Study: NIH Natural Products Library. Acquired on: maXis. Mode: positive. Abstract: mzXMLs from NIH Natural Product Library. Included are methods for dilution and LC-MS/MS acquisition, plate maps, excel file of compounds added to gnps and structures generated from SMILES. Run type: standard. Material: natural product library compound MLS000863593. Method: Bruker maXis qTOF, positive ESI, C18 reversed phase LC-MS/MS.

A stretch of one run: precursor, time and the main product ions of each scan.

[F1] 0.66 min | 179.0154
{"MZ": [101.007, 116.932, 107.072, 120.414], "intensity": [999, 559, 344, 172]}

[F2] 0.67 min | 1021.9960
{"MZ": [943.985, 944.985, 526.519, 941.991, 737.389, 790.628, 798.219, 191.078, 391.942, 677.731], "intensity": [999, 402, 298, 270, 264, 264, 264, 257, 243, 229]}

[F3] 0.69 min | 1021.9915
{"MZ": [943.977, 944.961, 528.489, 132.987, 686.688, 395.477, 945.996, 101.001, 153.062, 389.267], "intensity": [999, 357, 333, 254, 248, 230, 224, 218, 218, 218]}

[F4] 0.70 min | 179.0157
{"MZ": [101.002, 108.500, 159.001, 102.799, 102.997, 109.737], "intensity": [999, 344, 284, 232, 212, 152]}

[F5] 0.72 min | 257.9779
{"MZ": [134.958, 152.961, 101.952, 213.049, 135.953, 177.028, 178.940, 134.978], "intensity": [999, 500, 469, 418, 398, 367, 357, 265]}

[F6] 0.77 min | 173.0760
{"MZ": [138.954, 156.958, 117.065, 120.941, 106.990, 134.936], "intensity": [999, 469, 398, 377, 296, 265]}

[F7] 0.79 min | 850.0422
{"MZ": [807.993, 173.988, 321.978, 268.828, 169.953, 453.864, 589.843, 420.810, 694.995, 808.996], "intensity": [999, 342, 329, 322, 274, 240, 240, 233, 226, 205]}

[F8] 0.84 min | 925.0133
{"MZ": [922.009, 923.012, 789.988, 565.972, 677.973, 321.933, 790.991, 256.972, 461.990, 232.913], "intensity": [999, 433, 188, 70, 66, 52, 49, 44, 42, 41]}

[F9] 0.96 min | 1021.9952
{"MZ": [943.999, 101.004, 425.719, 945.002, 769.704, 854.666, 943.420, 477.820, 830.889, 754.856], "intensity": [999, 664, 329, 315, 308, 294, 280, 274, 274, 253]}

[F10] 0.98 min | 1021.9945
{"MZ": [943.990, 509.581, 158.016, 565.864, 519.495, 942.821, 703.685, 155.095, 848.451, 528.516], "intensity": [999, 342, 321, 321, 307, 286, 280, 272, 272, 251]}

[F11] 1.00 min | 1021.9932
{"MZ": [943.974, 751.819, 943.793, 98.070, 528.506, 767.789, 921.982, 526.510, 545.791, 836.712], "intensity": [999, 391, 297, 290, 282, 268, 261, 253, 253, 253]}

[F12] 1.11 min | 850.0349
{"MZ": [808.008, 340.886, 343.943, 712.014, 583.979, 193.994, 299.930, 447.825, 527.752, 560.861], "intensity": [999, 401, 370, 362, 346, 338, 338, 338, 338, 338]}

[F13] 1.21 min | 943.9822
{"MZ": [943.986, 480.469, 751.142, 772.699, 808.909, 556.946, 525.966, 939.859, 657.801, 795.734], "intensity": [999, 646, 646, 536, 500, 487, 402, 402, 366, 305]}

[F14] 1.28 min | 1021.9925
{"MZ": [943.981, 400.870, 644.702, 944.993, 803.681, 921.341, 796.790, 693.678, 498.735, 829.978], "intensity": [999, 317, 305, 305, 274, 256, 250, 213, 207, 201]}

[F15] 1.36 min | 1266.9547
{"MZ": [411.956, 107.970, 825.666, 944.980, 573.755, 827.686, 306.971, 633.683, 882.669, 946.724], "intensity": [999, 376, 360, 344, 232, 216, 208, 208, 208, 184]}

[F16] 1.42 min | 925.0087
{"MZ": [922.009, 923.010, 677.971, 453.970, 565.961, 789.984, 679.971, 175.985, 341.946, 791.986], "intensity": [999, 526, 115, 81, 67, 63, 46, 43, 40, 40]}

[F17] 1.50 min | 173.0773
{"MZ": [156.962, 152.956, 131.929, 138.964, 116.927, 128.019], "intensity": [999, 347, 330, 322, 314, 132]}

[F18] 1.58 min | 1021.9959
{"MZ": [943.989, 944.990, 385.209, 672.755, 379.822, 101.004, 720.793, 810.608, 655.114, 722.803], "intensity": [999, 797, 510, 510, 457, 446, 436, 425, 404, 372]}

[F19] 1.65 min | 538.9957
{"MZ": [442.471, 136.971, 173.065, 438.887, 368.894, 331.794, 170.966, 168.971, 403.956, 330.805], "intensity": [999, 941, 941, 884, 749, 711, 557, 538, 538, 500]}

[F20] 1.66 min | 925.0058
{"MZ": [922.006, 923.019, 789.984, 677.982, 321.935, 545.964, 453.947, 227.925, 565.957, 922.220], "intensity": [999, 271, 104, 71, 65, 57, 47, 44, 44, 40]}

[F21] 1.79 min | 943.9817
{"MZ": [941.399, 546.778, 659.733, 605.466, 657.731, 612.746, 769.566, 274.200, 460.017, 390.940], "intensity": [999, 973, 945, 918, 756, 648, 621, 459, 270, 135]}

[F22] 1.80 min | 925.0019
{"MZ": [922.010, 923.015, 677.982, 789.988, 453.947, 545.958, 678.963, 321.937, 565.978, 175.003], "intensity": [999, 395, 169, 123, 65, 49, 45, 37, 37, 36]}

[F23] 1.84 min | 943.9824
{"MZ": [943.977, 943.994, 107.964, 497.781, 657.828, 472.246, 264.233, 403.732], "intensity": [999, 681, 318, 274, 248, 203, 133, 80]}

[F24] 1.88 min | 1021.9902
{"MZ": [943.977, 945.023, 562.022, 527.950, 528.485, 588.809, 101.945, 944.977, 603.802, 107.964], "intensity": [999, 385, 273, 262, 262, 262, 246, 246, 240, 234]}

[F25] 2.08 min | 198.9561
{"MZ": [174.975, 156.960, 168.935, 117.123, 101.947, 157.956, 138.963, 120.936], "intensity": [999, 877, 462, 452, 349, 320, 302, 283]}

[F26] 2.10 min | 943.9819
{"MZ": [943.992, 271.038, 769.632, 377.456, 669.657, 344.930, 464.900, 901.956, 184.937, 657.935], "intensity": [999, 272, 260, 253, 246, 234, 208, 201, 188, 169]}

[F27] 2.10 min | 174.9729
{"MZ": [138.955, 174.977, 106.992, 156.962, 166.956], "intensity": [999, 536, 484, 463, 330]}

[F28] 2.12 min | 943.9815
{"MZ": [943.988, 462.860, 699.716, 658.982, 818.607, 289.235, 656.833, 581.693, 720.618, 644.415], "intensity": [999, 272, 216, 199, 193, 187, 187, 182, 176, 159]}

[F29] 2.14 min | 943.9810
{"MZ": [943.987, 474.203, 756.919, 805.308, 718.695, 721.131, 743.759, 602.893, 848.678, 875.942], "intensity": [999, 434, 404, 383, 333, 323, 323, 303, 272, 192]}

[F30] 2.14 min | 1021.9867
{"MZ": [943.989, 945.008, 365.857, 567.219, 643.162, 101.005, 935.819, 946.027, 757.905, 947.344], "intensity": [999, 537, 438, 380, 330, 322, 256, 248, 215, 116]}

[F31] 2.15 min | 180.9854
{"MZ": [108.680, 113.970, 100.935], "intensity": [999, 495, 485]}

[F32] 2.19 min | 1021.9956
{"MZ": [945.011, 943.996, 673.773, 170.051, 823.151, 421.516, 829.966, 678.762, 945.999, 562.201], "intensity": [999, 947, 358, 343, 313, 291, 276, 246, 239, 216]}

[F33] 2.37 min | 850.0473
{"MZ": [808.004, 503.954, 563.969, 675.981, 760.005, 348.956, 449.946, 688.671, 509.199, 374.107], "intensity": [999, 565, 504, 484, 404, 394, 394, 394, 383, 353]}

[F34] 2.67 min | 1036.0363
{"MZ": [115.038, 944.010, 365.115, 334.857, 789.978, 807.721, 520.816, 957.237], "intensity": [999, 510, 438, 367, 306, 306, 51, 51]}

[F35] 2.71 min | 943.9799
{"MZ": [943.985, 490.969, 696.780, 507.485, 845.716, 215.751, 649.689, 566.892, 331.153, 716.780], "intensity": [999, 418, 409, 327, 309, 300, 291, 254, 245, 218]}

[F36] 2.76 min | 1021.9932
{"MZ": [943.989, 944.106, 720.174, 721.152, 808.649, 671.863, 809.261, 845.607, 581.846, 502.503], "intensity": [999, 348, 340, 340, 318, 303, 303, 288, 272, 189]}

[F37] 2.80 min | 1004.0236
{"MZ": [943.997, 944.040, 152.949, 472.925, 713.907, 899.823, 923.422, 423.820, 202.258, 801.590], "intensity": [999, 401, 392, 312, 303, 285, 285, 277, 268, 259]}

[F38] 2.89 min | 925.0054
{"MZ": [922.011, 923.010, 677.976, 789.996, 565.959, 925.018, 454.920, 918.204, 139.167, 921.457], "intensity": [999, 333, 133, 116, 62, 52, 35, 29, 29, 28]}

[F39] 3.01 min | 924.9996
{"MZ": [922.009, 923.014, 789.992, 565.970, 677.991, 790.990, 543.973, 321.929, 319.936, 433.947], "intensity": [999, 326, 108, 93, 85, 58, 49, 48, 44, 44]}

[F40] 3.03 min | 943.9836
{"MZ": [943.990, 404.488, 558.738, 431.856, 672.080, 695.704, 133.988, 474.654, 655.904, 507.485], "intensity": [999, 567, 450, 432, 414, 387, 378, 342, 333, 279]}

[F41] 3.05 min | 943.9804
{"MZ": [943.992, 274.988, 300.851, 387.475, 442.490, 358.377, 759.275, 882.989, 665.234, 903.008], "intensity": [999, 388, 313, 306, 291, 261, 261, 246, 239, 239]}

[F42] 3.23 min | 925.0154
{"MZ": [922.012, 923.010, 789.978, 677.985, 453.939, 545.958, 923.136, 565.965, 250.914, 678.978], "intensity": [999, 393, 144, 119, 61, 41, 40, 39, 38, 37]}

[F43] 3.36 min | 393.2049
{"MZ": [393.209, 327.224, 303.966, 309.207, 149.025, 309.143, 280.160, 149.812, 189.036, 349.178], "intensity": [999, 274, 240, 240, 217, 183, 171, 166, 143, 137]}

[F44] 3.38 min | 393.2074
{"MZ": [393.207, 149.027, 265.107, 217.808, 133.104, 192.064, 184.991, 147.045, 237.946, 239.286], "intensity": [999, 539, 340, 286, 273, 273, 260, 220, 206, 186]}

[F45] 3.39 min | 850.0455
{"MZ": [808.003, 769.571, 333.031, 247.934, 506.827, 452.953, 653.032, 329.854, 451.958, 622.097], "intensity": [999, 607, 579, 458, 411, 373, 355, 327, 318, 318]}

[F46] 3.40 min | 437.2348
{"MZ": [437.237, 262.057, 165.130, 323.139, 379.868, 359.266, 378.868, 293.021, 135.920, 179.934], "intensity": [999, 168, 164, 151, 148, 145, 145, 135, 128, 125]}

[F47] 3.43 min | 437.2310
{"MZ": [437.232, 290.970, 238.898, 131.073, 300.136, 212.768, 233.080, 319.394, 286.102, 341.221], "intensity": [999, 182, 163, 156, 145, 141, 141, 134, 126, 123]}

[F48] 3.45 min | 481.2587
{"MZ": [481.264, 279.162, 334.741, 434.897, 156.948, 383.851, 453.169, 460.888, 260.134, 161.010], "intensity": [999, 185, 163, 163, 159, 123, 123, 123, 119, 112]}

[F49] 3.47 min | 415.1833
{"MZ": [106.063, 108.081, 235.099, 168.839, 160.075, 258.875, 135.105, 174.088, 222.130, 175.102], "intensity": [999, 854, 553, 534, 524, 524, 514, 514, 495, 475]}

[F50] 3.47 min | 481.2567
{"MZ": [471.978, 302.971, 314.211, 407.163, 422.138, 291.867, 360.883, 443.171, 197.967, 132.082], "intensity": [999, 876, 661, 630, 630, 569, 569, 569, 553, 538]}

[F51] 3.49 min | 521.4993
{"MZ": [255.179, 416.030, 230.940, 220.883, 95.015, 349.901, 380.400, 451.497, 316.834, 327.818], "intensity": [999, 963, 872, 854, 836, 726, 708, 708, 636, 618]}

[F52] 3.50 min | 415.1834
{"MZ": [108.080, 165.053, 162.058, 206.119, 148.073, 373.737, 206.958, 238.883, 186.125, 295.154], "intensity": [999, 947, 450, 399, 352, 335, 323, 318, 312, 312]}

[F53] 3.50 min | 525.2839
{"MZ": [525.287, 136.976, 399.982, 394.863, 519.840, 481.237, 378.156, 433.939, 339.121, 456.089], "intensity": [999, 205, 205, 200, 189, 184, 173, 173, 162, 162]}

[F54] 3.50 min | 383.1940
{"MZ": [383.192, 168.084, 170.099, 143.071, 190.841, 194.095, 289.150, 335.136, 365.138, 151.924], "intensity": [999, 819, 744, 510, 510, 500, 500, 489, 478, 468]}

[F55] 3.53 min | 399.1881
{"MZ": [146.062, 382.192, 191.117, 319.141, 381.195, 137.004, 144.080, 179.088, 258.096, 295.927], "intensity": [999, 865, 651, 651, 633, 553, 482, 473, 473, 473]}

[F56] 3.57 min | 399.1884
{"MZ": [164.070, 196.091, 274.122, 195.071, 216.123, 332.151, 151.069, 180.088, 277.141, 165.059], "intensity": [999, 883, 852, 747, 662, 662, 610, 610, 599, 589]}

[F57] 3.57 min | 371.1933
{"MZ": [144.080, 371.193, 324.174, 238.119, 195.090, 143.080, 266.118, 228.123, 322.135, 219.088], "intensity": [999, 786, 610, 470, 455, 433, 433, 426, 419, 411]}

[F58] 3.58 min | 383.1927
{"MZ": [170.102, 172.111, 110.094, 165.996, 158.102, 209.111, 154.078, 305.168, 114.055, 236.095], "intensity": [999, 773, 597, 597, 536, 536, 515, 505, 474, 474]}

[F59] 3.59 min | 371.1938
{"MZ": [144.081, 371.198, 322.143, 353.191, 228.125, 264.095, 182.095, 222.126, 194.094, 196.112], "intensity": [999, 427, 403, 260, 248, 194, 182, 175, 170, 167]}

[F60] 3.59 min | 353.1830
{"MZ": [166.085, 353.188, 156.078, 222.128, 321.157, 180.102, 158.098, 194.093, 220.105, 168.081], "intensity": [999, 661, 638, 361, 344, 287, 274, 274, 264, 234]}

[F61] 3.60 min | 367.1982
{"MZ": [166.084, 170.095, 133.865, 142.073, 195.090, 158.105, 251.075, 159.099, 108.057, 205.084], "intensity": [999, 737, 686, 616, 605, 596, 585, 545, 535, 535]}

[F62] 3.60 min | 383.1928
{"MZ": [108.079, 162.088, 206.117, 353.190, 331.229, 381.224, 250.120, 295.928, 134.959, 144.077], "intensity": [999, 756, 688, 661, 648, 621, 607, 607, 580, 580]}

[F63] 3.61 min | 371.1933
{"MZ": [144.081, 322.150, 339.174, 353.188, 170.099, 293.168, 181.080, 277.110, 323.151, 234.128], "intensity": [999, 718, 383, 376, 369, 362, 306, 302, 302, 292]}

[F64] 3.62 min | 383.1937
{"MZ": [383.198, 135.001, 144.083, 137.088, 303.154, 321.169, 172.079, 179.089, 280.101, 214.097], "intensity": [999, 309, 294, 280, 270, 270, 265, 261, 256, 251]}

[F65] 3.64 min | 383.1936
{"MZ": [383.197, 353.188, 172.078, 146.061, 354.190, 144.079, 322.163, 147.100, 160.072, 186.090], "intensity": [999, 528, 265, 260, 230, 221, 159, 154, 152, 141]}

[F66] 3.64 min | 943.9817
{"MZ": [943.984, 458.106, 391.863, 683.786, 796.897, 441.237, 616.846, 695.745, 154.096, 421.169], "intensity": [999, 781, 396, 386, 376, 356, 356, 356, 346, 336]}

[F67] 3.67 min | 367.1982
{"MZ": [170.098, 144.081, 166.085, 171.108, 169.092, 274.117, 335.180, 236.109, 251.158, 180.097], "intensity": [999, 468, 454, 328, 307, 301, 254, 210, 204, 187]}

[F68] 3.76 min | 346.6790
{"MZ": [114.089, 259.124, 156.063, 131.924, 261.146, 101.951, 132.080, 247.121, 180.143, 258.899], "intensity": [999, 675, 558, 504, 441, 423, 396, 369, 351, 315]}

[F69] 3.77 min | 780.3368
{"MZ": [367.203, 368.210, 693.948, 466.919, 204.108, 237.145, 316.094, 158.102, 213.113, 291.901], "intensity": [999, 653, 271, 266, 256, 246, 241, 236, 236, 231]}

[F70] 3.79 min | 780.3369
{"MZ": [367.204, 172.111, 337.195, 368.207, 166.082, 171.095, 158.100, 129.073, 328.089, 221.131], "intensity": [999, 292, 221, 216, 213, 210, 207, 177, 166, 164]}

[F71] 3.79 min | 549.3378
{"MZ": [367.202, 170.097, 368.204, 172.111, 158.097, 166.088, 182.099, 290.171, 197.108, 305.162], "intensity": [999, 447, 404, 289, 253, 211, 119, 105, 99, 99]}

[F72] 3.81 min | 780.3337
{"MZ": [367.204, 158.097, 238.093, 368.219, 166.091, 337.193, 141.852, 323.097, 214.767, 305.182], "intensity": [999, 310, 193, 176, 172, 172, 158, 158, 151, 151]}

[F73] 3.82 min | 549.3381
{"MZ": [367.203, 368.205, 166.082, 170.098, 192.094, 250.218, 423.898, 367.835, 462.992, 241.926], "intensity": [999, 306, 250, 238, 170, 166, 161, 158, 155, 152]}

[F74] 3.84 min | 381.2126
{"MZ": [170.098, 180.106, 145.091, 171.100, 184.110, 236.141, 351.195, 206.106, 166.910, 169.092], "intensity": [999, 358, 267, 205, 190, 174, 170, 151, 137, 135]}

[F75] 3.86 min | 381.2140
{"MZ": [170.096, 180.100, 381.220, 207.110, 222.127, 221.124, 224.144, 145.090, 136.067, 171.112], "intensity": [999, 429, 395, 353, 289, 258, 239, 224, 216, 213]}

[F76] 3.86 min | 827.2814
{"MZ": [165.056, 191.120, 414.147, 234.072, 234.093, 365.788, 165.013, 192.121, 340.167, 378.423], "intensity": [999, 994, 445, 260, 241, 227, 218, 213, 213, 208]}

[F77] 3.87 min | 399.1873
{"MZ": [234.117, 144.087, 148.078, 301.141, 184.118, 122.861, 158.094, 218.958, 294.102, 147.077], "intensity": [999, 623, 601, 548, 537, 494, 494, 494, 494, 483]}

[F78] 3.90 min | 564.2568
{"MZ": [477.191, 526.524, 434.140, 209.938, 244.080, 564.261, 108.090, 123.876, 189.068, 391.144], "intensity": [999, 736, 637, 626, 593, 582, 538, 538, 538, 538]}

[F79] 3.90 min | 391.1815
{"MZ": [391.185, 149.033, 225.997, 247.117, 240.004, 192.122, 189.066, 318.100, 323.111, 152.983], "intensity": [999, 921, 460, 398, 367, 351, 328, 312, 258, 250]}

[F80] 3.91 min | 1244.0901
{"MZ": [323.099, 324.093, 194.027, 325.101, 172.043, 459.107, 604.037, 902.291, 133.074, 910.590], "intensity": [999, 479, 306, 306, 289, 260, 248, 248, 237, 237]}

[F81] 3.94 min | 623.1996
{"MZ": [323.099, 590.316, 214.108, 406.059, 179.009, 213.105, 452.085, 417.191, 229.071, 404.112], "intensity": [999, 427, 418, 409, 381, 372, 372, 363, 354, 354]}

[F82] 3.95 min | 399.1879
{"MZ": [160.077, 248.116, 319.134, 146.061, 265.065, 172.080, 121.065, 381.190, 218.017, 269.866], "intensity": [999, 329, 329, 322, 322, 315, 309, 309, 302, 302]}

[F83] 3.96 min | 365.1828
{"MZ": [335.174, 178.089, 170.101, 171.100, 333.180, 243.106, 183.096, 277.137, 120.087, 186.092], "intensity": [999, 875, 752, 733, 571, 561, 504, 495, 476, 476]}

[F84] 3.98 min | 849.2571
{"MZ": [213.100, 436.131, 238.095, 214.103, 437.135, 438.128, 231.109, 239.098, 808.005, 215.109], "intensity": [999, 584, 315, 160, 130, 58, 57, 48, 38, 35]}

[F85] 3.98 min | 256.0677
{"MZ": [165.052, 178.019, 121.063, 105.069, 166.063, 225.016, 148.075, 174.989, 220.064, 137.062], "intensity": [999, 782, 504, 469, 469, 452, 426, 417, 408, 400]}

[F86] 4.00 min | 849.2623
{"MZ": [213.101, 436.132, 238.096, 437.135, 214.103, 438.133, 165.052, 239.099, 231.112, 232.113], "intensity": [999, 599, 283, 167, 163, 50, 20, 18, 18, 17]}

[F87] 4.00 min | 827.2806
{"MZ": [165.055, 191.118, 414.148, 415.154, 166.055, 192.122, 233.075, 234.076, 417.161, 458.140], "intensity": [999, 993, 548, 196, 118, 108, 80, 50, 38, 38]}

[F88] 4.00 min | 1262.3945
{"MZ": [213.101, 436.129, 238.098, 437.135, 214.102, 438.133, 887.190, 165.059, 433.524, 374.931], "intensity": [999, 986, 450, 294, 241, 204, 143, 132, 132, 127]}

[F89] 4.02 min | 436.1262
{"MZ": [238.094, 213.100, 239.099, 156.019, 163.182, 214.103, 134.059, 165.059, 434.237, 214.849], "intensity": [999, 922, 602, 263, 249, 239, 229, 220, 210, 201]}

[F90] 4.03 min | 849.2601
{"MZ": [436.127, 213.101, 808.002, 438.113, 238.095, 365.103, 320.088, 202.054, 390.796, 348.064], "intensity": [999, 973, 756, 469, 452, 452, 400, 391, 391, 382]}

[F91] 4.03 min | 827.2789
{"MZ": [165.057, 324.099, 231.115, 272.025, 468.052, 301.120, 436.155, 191.117, 298.928, 323.092], "intensity": [999, 468, 327, 327, 314, 307, 301, 295, 282, 282]}

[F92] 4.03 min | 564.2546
{"MZ": [189.065, 190.068, 232.106, 392.160, 222.087, 244.116, 218.094, 391.145, 287.117, 272.111], "intensity": [999, 976, 967, 897, 889, 795, 779, 684, 614, 582]}

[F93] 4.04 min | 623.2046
{"MZ": [323.101, 324.108, 215.935, 174.058, 187.068, 356.924, 379.198, 254.067, 505.144, 301.058], "intensity": [999, 201, 126, 120, 98, 98, 90, 87, 87, 85]}

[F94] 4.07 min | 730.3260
{"MZ": [730.334, 497.206, 498.223, 572.228, 331.153, 368.137, 422.444, 727.403, 107.093, 573.246], "intensity": [999, 459, 381, 348, 207, 204, 192, 192, 181, 174]}

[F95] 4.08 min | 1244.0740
{"MZ": [323.103, 169.100, 287.757, 443.753, 1144.581, 261.011, 139.917, 280.874, 1002.510, 1234.048], "intensity": [999, 486, 467, 449, 403, 394, 385, 385, 385, 385]}

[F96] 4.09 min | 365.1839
{"MZ": [120.081, 186.092, 148.076, 335.176, 303.149, 144.081, 260.114, 178.087, 121.087, 149.087], "intensity": [999, 378, 365, 329, 305, 239, 208, 202, 194, 192]}

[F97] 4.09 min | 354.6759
{"MZ": [218.098, 245.080, 219.100, 232.115, 114.090, 146.023, 145.096, 100.074, 189.064, 239.102], "intensity": [999, 473, 367, 331, 244, 242, 201, 191, 163, 163]}

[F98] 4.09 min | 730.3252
{"MZ": [730.333, 497.214, 368.127, 572.241, 442.214, 156.942, 689.063, 456.148, 312.094, 441.220], "intensity": [999, 556, 196, 157, 155, 152, 147, 131, 129, 129]}

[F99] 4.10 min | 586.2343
{"MZ": [353.123, 325.081, 411.164, 172.945, 389.251, 473.197, 177.107, 281.902, 327.271, 241.155], "intensity": [999, 495, 486, 432, 423, 387, 369, 351, 351, 342]}

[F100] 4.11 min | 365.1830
{"MZ": [134.059, 120.080, 144.077, 164.073, 158.095, 261.146, 172.079, 166.087, 156.083, 306.152], "intensity": [999, 829, 630, 567, 519, 480, 437, 417, 335, 296]}
